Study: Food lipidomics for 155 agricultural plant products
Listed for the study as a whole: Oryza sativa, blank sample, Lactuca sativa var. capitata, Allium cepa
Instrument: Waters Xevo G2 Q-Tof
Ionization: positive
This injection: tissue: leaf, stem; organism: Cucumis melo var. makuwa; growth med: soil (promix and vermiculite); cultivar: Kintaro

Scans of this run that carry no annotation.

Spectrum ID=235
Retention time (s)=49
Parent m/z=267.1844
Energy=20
* 140.047  12
* 166.064  100
* 167.070  47
* 168.075  12
* 169.093  12
* 182.085  29
* 183.092  93
* 184.096  59
* 185.104  8
* 210.113  10
* 211.108  16
* 211.120  33
* 211.131  16
* 267.186  15
//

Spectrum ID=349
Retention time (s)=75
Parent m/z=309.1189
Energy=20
* 104.999  100
* 105.024  4
* 105.051  3
* 106.007  8
* 109.931  3
* 116.065  4
* 137.096  3
* 208.117  7
* 238.257  4
* 280.213  4
* 281.109  3
//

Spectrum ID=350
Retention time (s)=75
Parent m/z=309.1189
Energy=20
* 105.002  100
* 106.006  10
* 106.994  14
* 135.127  7
* 157.108  7
//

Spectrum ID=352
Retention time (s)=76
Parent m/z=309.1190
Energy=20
* 104.999  100
* 105.008  32
* 106.006  7
* 136.887  7
* 150.068  13
//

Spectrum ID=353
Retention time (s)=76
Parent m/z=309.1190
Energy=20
* 104.989  17
* 105.001  100
* 105.007  24
* 105.074  6
* 105.998  7
* 107.002  5
* 188.869  5
* 236.144  5
* 270.107  8
//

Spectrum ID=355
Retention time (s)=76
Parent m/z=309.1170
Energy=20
* 104.998  53
* 105.006  100
* 105.076  7
* 106.998  7
* 129.064  8
* 136.979  10
* 211.002  7
//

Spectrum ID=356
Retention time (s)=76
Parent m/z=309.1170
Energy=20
* 104.976  5
* 104.999  100
* 105.006  55
* 106.001  7
* 107.007  6
* 266.112  6
//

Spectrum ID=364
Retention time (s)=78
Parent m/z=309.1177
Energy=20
* 104.999  100
* 105.005  43
* 106.993  7
* 109.097  8
* 147.988  8
* 298.271  11
//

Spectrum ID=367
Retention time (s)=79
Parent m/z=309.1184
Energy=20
* 104.953  6
* 104.999  100
* 105.006  20
* 105.070  4
* 106.998  5
* 135.054  5
* 196.115  5
* 224.146  4
//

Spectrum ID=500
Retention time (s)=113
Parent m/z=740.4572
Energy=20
* 163.112  11
* 209.116  86
* 211.141  18
* 283.147  53
* 283.161  20
* 335.233  24
* 335.250  73
* 335.264  44
* 527.383  14
* 543.371  100
* 544.364  21
* 545.379  21
* 545.399  16
* 546.400  12
//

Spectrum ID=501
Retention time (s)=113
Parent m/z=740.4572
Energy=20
* 163.115  16
* 193.125  11
* 209.115  46
* 211.134  31
* 283.144  37
* 283.161  18
* 285.175  13
* 335.248  69
* 335.264  46
* 336.262  20
* 527.372  8
* 543.365  100
* 544.385  38
* 545.383  44
//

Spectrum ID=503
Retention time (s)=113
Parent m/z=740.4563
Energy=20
* 135.119  11
* 145.100  13
* 163.110  7
* 173.091  6
* 209.116  43
* 261.215  6
* 283.149  60
* 285.174  10
* 335.254  100
* 336.260  28
* 543.365  78
* 544.361  7
* 544.382  14
* 545.375  16
//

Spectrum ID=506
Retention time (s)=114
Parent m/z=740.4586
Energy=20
* 135.119  12
* 145.093  8
* 163.118  7
* 181.114  13
* 209.117  50
* 283.152  47
* 284.162  17
* 335.255  100
* 336.258  18
* 543.360  69
* 543.387  26
* 544.356  14
* 544.378  14
* 545.386  31
//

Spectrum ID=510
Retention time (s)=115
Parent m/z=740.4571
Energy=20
* 135.121  8
* 145.056  11
* 145.100  6
* 163.105  7
* 163.113  21
* 209.115  32
* 209.127  11
* 261.223  8
* 283.155  50
* 287.191  6
* 335.257  100
* 336.260  26
* 543.375  57
* 544.384  10
//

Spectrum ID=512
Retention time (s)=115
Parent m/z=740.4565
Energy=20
* 119.090  7
* 135.120  11
* 163.110  13
* 173.141  6
* 209.116  73
* 210.121  12
* 283.153  60
* 283.175  10
* 335.252  100
* 336.258  22
* 337.266  12
* 543.368  74
* 544.373  31
* 545.368  10
//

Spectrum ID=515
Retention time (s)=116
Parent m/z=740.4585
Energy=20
* 123.120  10
* 163.109  10
* 163.118  11
* 209.115  67
* 243.212  9
* 283.154  77
* 284.157  15
* 335.258  100
* 336.261  12
* 543.350  55
* 543.376  43
* 544.364  23
* 544.385  25
* 545.362  13
//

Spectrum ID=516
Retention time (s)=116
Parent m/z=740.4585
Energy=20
* 163.113  14
* 205.124  13
* 209.113  46
* 209.124  45
* 210.129  8
* 244.219  8
* 283.152  100
* 284.159  10
* 335.257  86
* 543.334  17
* 543.366  49
* 543.387  19
* 544.370  49
* 545.389  9
//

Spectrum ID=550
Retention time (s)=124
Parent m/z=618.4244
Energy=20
* 119.086  56
* 121.100  65
* 123.076  40
* 145.102  82
* 169.104  39
* 171.115  69
* 195.126  46
* 197.132  47
* 210.140  56
* 211.145  70
* 225.124  47
* 225.151  46
* 248.146  46
* 277.172  100
//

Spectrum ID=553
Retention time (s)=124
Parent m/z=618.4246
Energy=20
* 121.099  68
* 133.095  41
* 145.102  60
* 157.103  100
* 158.068  38
* 158.099  35
* 159.116  44
* 171.118  50
* 181.121  84
* 197.130  41
* 207.122  49
* 221.150  45
* 225.149  42
* 286.200  36
//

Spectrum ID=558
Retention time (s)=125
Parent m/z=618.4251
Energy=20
* 119.087  57
* 123.086  72
* 145.096  64
* 147.113  100
* 175.143  62
* 179.133  66
* 197.136  54
* 210.139  53
* 225.148  57
* 227.148  43
* 233.149  48
* 259.153  50
* 267.177  59
* 543.322  52
//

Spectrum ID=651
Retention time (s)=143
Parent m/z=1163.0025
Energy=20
* 372.151  100
* 390.170  29
* 485.226  56
* 485.254  36
* 503.267  45
* 604.304  33
* 656.309  29
* 697.430  54
* 836.384  37
* 1085.190  28
* 1151.379  37
* 1157.665  35
* 1157.999  25
* 1163.011  46
//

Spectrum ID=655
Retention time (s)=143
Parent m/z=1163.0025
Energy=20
* 372.156  100
* 390.169  89
* 485.228  70
* 503.256  42
* 604.291  74
* 655.293  44
* 836.368  74
* 836.416  34
* 993.622  33
* 1001.488  42
* 1085.690  35
* 1157.023  26
* 1157.350  39
* 1157.672  45
//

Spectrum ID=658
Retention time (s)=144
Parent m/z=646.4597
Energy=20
* 109.103  74
* 121.099  35
* 125.055  43
* 145.107  46
* 157.102  42
* 173.134  41
* 177.131  47
* 181.119  63
* 197.130  47
* 221.149  69
* 225.141  98
* 279.199  56
* 387.220  100
* 455.279  44
//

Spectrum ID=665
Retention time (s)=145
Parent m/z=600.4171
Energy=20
* 107.087  54
* 109.101  47
* 119.088  58
* 121.101  68
* 132.086  60
* 133.102  49
* 145.102  87
* 159.119  45
* 167.109  48
* 169.099  68
* 171.116  45
* 185.128  71
* 221.157  100
* 223.150  51
//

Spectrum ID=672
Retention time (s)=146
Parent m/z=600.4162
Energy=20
* 107.086  60
* 121.103  100
* 125.095  54
* 133.100  71
* 145.101  77
* 157.100  89
* 159.117  80
* 163.112  64
* 165.095  74
* 171.110  54
* 209.133  66
* 221.143  66
* 221.156  67
* 233.150  71
//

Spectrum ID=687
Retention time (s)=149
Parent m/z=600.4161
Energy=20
* 121.103  58
* 133.100  94
* 135.109  54
* 143.087  58
* 145.103  100
* 147.118  54
* 157.101  73
* 167.105  58
* 185.132  83
* 197.133  69
* 209.130  57
* 221.155  77
* 233.152  70
* 255.170  83
//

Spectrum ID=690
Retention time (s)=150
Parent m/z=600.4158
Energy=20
* 105.069  80
* 107.086  82
* 109.103  56
* 119.086  86
* 121.100  51
* 133.093  54
* 133.100  62
* 145.101  100
* 149.099  49
* 157.104  66
* 167.105  66
* 171.121  51
* 221.156  71
* 233.153  68
//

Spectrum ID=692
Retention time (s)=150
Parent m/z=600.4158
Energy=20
* 107.086  72
* 119.085  56
* 135.119  67
* 145.101  77
* 157.102  71
* 159.112  56
* 167.105  100
* 171.114  72
* 195.117  65
* 197.130  70
* 221.146  59
* 221.155  71
* 223.145  76
* 233.151  96
//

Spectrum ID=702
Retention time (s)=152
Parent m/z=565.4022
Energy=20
* 145.097  23
* 149.090  31
* 170.104  38
* 173.127  25
* 181.126  41
* 184.053  44
* 184.071  100
* 211.147  23
* 221.145  29
* 227.183  25
* 251.162  35
* 270.194  27
* 272.164  42
* 565.406  94
//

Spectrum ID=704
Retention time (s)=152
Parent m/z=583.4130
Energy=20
* 107.085  55
* 119.084  73
* 121.102  72
* 145.102  100
* 157.106  56
* 165.090  67
* 167.109  53
* 168.092  96
* 185.131  70
* 195.113  45
* 197.132  62
* 221.152  77
* 247.147  50
* 275.181  69
//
